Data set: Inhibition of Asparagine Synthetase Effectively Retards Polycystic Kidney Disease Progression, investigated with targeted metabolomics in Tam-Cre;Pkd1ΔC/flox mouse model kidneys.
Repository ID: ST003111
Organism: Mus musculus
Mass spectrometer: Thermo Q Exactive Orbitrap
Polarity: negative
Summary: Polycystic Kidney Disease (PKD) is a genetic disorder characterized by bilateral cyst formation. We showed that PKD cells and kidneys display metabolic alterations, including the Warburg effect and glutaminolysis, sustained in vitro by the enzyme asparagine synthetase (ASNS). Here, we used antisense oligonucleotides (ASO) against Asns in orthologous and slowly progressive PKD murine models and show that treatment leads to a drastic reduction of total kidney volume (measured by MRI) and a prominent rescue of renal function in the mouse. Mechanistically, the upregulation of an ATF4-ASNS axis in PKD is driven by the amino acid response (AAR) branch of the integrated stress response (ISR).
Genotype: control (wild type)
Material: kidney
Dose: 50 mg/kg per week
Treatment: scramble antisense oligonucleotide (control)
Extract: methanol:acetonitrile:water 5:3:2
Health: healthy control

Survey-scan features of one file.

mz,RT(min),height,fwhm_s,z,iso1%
113.036,1.04,1.3e5,4,-,-
155.002,1.04,1.0e5,19,-,-
97.041,1.05,1.9e5,3,-,-
98.025,1.05,3.0e5,2,-,-
106.041,1.05,1.5e5,13,-,-
84.009,1.05,7.5e4,56,-,-
182.046,1.06,1.1e5,2,-,-
188.002,1.06,3.3e5,4,1,12
204.030,1.06,2.1e5,3,1,11
177.968,1.07,2.0e5,11,-,-
220.960,1.07,1.7e5,60,-,-
141.017,1.07,5.9e5,1,-,-
174.955,1.07,1.3e5,59,-,-
126.965,1.08,5.2e5,4,-,-
109.041,1.08,1.6e5,1,-,-
68.014,1.08,3.3e5,2,-,-
86.025,1.08,1.7e5,2,-,-
182.046,1.08,1.4e5,2,-,-
99.020,1.08,1.4e5,4,-,-
120.032,1.08,1.2e5,9,-,-
92.025,1.08,1.1e5,39,-,-
107.025,1.08,6.0e4,7,-,-
97.041,1.09,2.1e5,2,-,-
113.036,1.09,1.4e5,3,-,-
121.030,1.09,9.3e4,2,-,-
222.956,1.09,6.7e4,59,-,-
115.051,1.10,2.9e5,5,-,-
120.032,1.11,1.1e5,2,-,-
117.929,1.11,1.8e5,35,-,-
248.096,1.11,7.6e4,4,1,14
141.017,1.11,5.7e5,3,-,-
65.015,1.12,1.3e5,35,-,-
179.054,1.12,6.1e4,7,-,-
98.025,1.13,3.2e5,2,-,-
97.041,1.13,2.1e5,10,-,-
121.030,1.13,9.3e4,2,-,-
86.025,1.13,2.0e5,3,-,-
99.020,1.13,1.5e5,4,-,-
178.051,1.14,7.1e5,8,-,-
75.009,1.14,4.0e5,21,-,-
